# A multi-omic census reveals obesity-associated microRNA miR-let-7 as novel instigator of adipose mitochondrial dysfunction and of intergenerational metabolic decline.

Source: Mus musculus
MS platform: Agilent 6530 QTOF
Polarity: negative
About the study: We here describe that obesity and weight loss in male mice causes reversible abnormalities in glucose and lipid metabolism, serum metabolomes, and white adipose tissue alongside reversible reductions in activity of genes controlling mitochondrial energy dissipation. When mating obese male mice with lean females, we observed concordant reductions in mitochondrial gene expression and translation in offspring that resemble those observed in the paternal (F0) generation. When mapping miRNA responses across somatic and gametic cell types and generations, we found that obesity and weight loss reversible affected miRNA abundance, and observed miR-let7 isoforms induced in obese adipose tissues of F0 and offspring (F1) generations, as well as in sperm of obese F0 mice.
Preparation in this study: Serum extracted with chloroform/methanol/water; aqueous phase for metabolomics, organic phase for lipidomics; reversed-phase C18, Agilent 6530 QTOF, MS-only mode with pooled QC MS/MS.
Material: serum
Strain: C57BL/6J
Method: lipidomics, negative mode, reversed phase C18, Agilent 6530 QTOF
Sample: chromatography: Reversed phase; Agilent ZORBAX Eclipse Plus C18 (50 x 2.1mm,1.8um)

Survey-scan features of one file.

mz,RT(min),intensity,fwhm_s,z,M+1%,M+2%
454.117,6.54,1.3e3,40,-,-,-
859.665,6.54,1.2e3,9,-,-,-
924.673,6.55,2.7e3,7,1,54,-
818.607,6.55,1.9e3,9,1,63,-
746.546,6.55,1.1e3,6,1,65,-
878.649,6.56,2.6e3,7,1,63,66
253.033,6.56,1.6e3,8,-,-,-
978.641,6.56,1.3e3,9,-,-,-
770.571,6.56,1.1e3,10,-,-,-
860.634,6.57,2.7e3,8,1,60,50
932.695,6.57,1.2e3,9,-,-,-
900.661,6.57,1.1e3,10,-,-,-
225.009,6.57,1.6e3,13,-,-,-
375.175,6.57,1.5e3,8,-,-,-
926.666,6.57,1.1e3,3,-,-,-
335.037,6.58,1.4e3,6,-,-,-
802.577,6.58,1.4e3,8,1,56,-
957.662,6.58,1.2e3,12,-,-,-
269.087,6.59,2.1e3,11,-,-,-
340.122,6.59,1.4e3,4,-,-,-
311.169,6.59,1.2e3,3,-,-,-
1003.662,6.59,1.2e3,10,-,-,-
160.059,6.59,1.1e3,22,-,-,-
321.001,6.60,1.5e3,12,-,-,-
219.005,6.60,1.2e3,21,-,-,-
581.430,6.61,2.6e3,8,1,40,51
456.994,6.61,1.6e3,50,-,-,-
376.103,6.61,1.3e3,5,-,-,-
591.457,6.61,1.1e3,4,-,-,-
113.988,6.62,2.2e3,112,-,-,-
1010.682,6.62,1.7e3,8,1,37,-
899.653,6.62,1.5e3,9,-,-,-
1091.682,6.62,1.4e3,9,-,-,-
771.635,6.62,1.3e3,2,1,50,-
203.100,6.62,1.1e3,15,-,-,-
221.152,6.62,1.1e3,9,-,-,-
948.673,6.63,2.4e3,7,1,84,-
335.033,6.63,1.7e3,129,-,-,-
929.672,6.63,1.4e3,7,-,-,-
253.030,6.63,1.4e3,6,-,-,-
704.558,6.63,1.3e3,8,-,-,-
821.623,6.63,1.2e3,9,1,77,-
269.245,6.64,1.5e3,10,-,-,-
409.311,6.64,1.2e3,3,-,-,-
531.439,6.64,1.2e3,7,-,-,-
926.682,6.64,1.2e3,6,-,-,-
221.005,6.64,1.1e3,3,-,-,-
1092.681,6.64,1.1e3,8,-,-,-
212.099,6.64,1.1e3,13,-,-,-
669.511,6.64,1.1e3,10,-,-,-
1009.680,6.65,2.3e3,8,-,-,-
221.000,6.65,1.4e3,5,-,-,-
466.308,6.65,1.2e3,33,-,-,-
771.629,6.65,1.1e3,5,-,-,-
305.214,6.66,2.7e3,13,-,-,-
337.232,6.66,1.7e3,8,-,-,-
382.012,6.66,1.3e3,16,-,-,-
449.001,6.66,1.2e3,22,-,-,-
311.165,6.66,1.1e3,3,-,-,-
860.661,6.67,2.5e3,2,1,58,-
283.033,6.67,2.1e3,17,-,-,-
836.635,6.67,1.7e3,10,1,65,61
770.631,6.67,1.3e3,5,-,-,-
970.715,6.67,1.2e3,13,-,-,-
890.685,6.67,1.2e3,13,-,-,-
699.517,6.67,1.2e3,8,-,-,-
155.028,6.67,1.1e3,12,-,-,-
804.610,6.67,1.6e3,9,1,56,-
464.013,6.67,1.3e3,35,-,-,-
172.034,6.67,1.1e3,4,-,-,-
888.666,6.67,1.0e3,4,1,60,-
882.641,6.68,2.9e3,7,1,48,-
1199.701,6.68,2.1e3,6,-,-,-
914.655,6.68,2.0e3,5,1,71,-
849.644,6.68,1.9e3,8,1,55,-
910.658,6.68,1.6e3,9,1,68,-
294.177,6.68,1.5e3,21,-,-,-
288.016,6.68,1.3e3,4,-,-,-
797.651,6.69,2.4e3,9,-,-,-
309.171,6.69,2.3e3,8,-,-,-
942.682,6.69,1.7e3,7,1,69,-
1111.681,6.69,1.6e3,9,1,62,-
1193.686,6.69,1.4e3,9,1,76,-
157.081,6.69,1.2e3,4,-,-,-
1117.699,6.70,2.8e3,8,1,69,32
422.133,6.70,2.7e3,37,-,-,-
1029.677,6.70,2.3e3,7,1,64,-
929.654,6.70,1.3e3,6,1,64,-
970.707,6.70,1.2e3,3,-,-,-
402.999,6.70,1.1e3,3,-,-,-
1281.706,6.70,1.1e3,9,-,-,-
297.082,6.71,1.1e3,10,-,-,-
1200.715,6.71,1.2e3,7,-,-,-
873.007,6.71,1.1e3,3,-,-,-
650.570,6.71,1.0e3,10,-,-,-
269.086,6.72,1.9e3,15,-,-,-
626.570,6.72,1.5e3,10,-,-,-
203.029,6.72,1.4e3,12,-,-,-
325.184,6.72,1.0e3,4,-,-,-
832.642,6.73,1.8e3,10,1,59,-
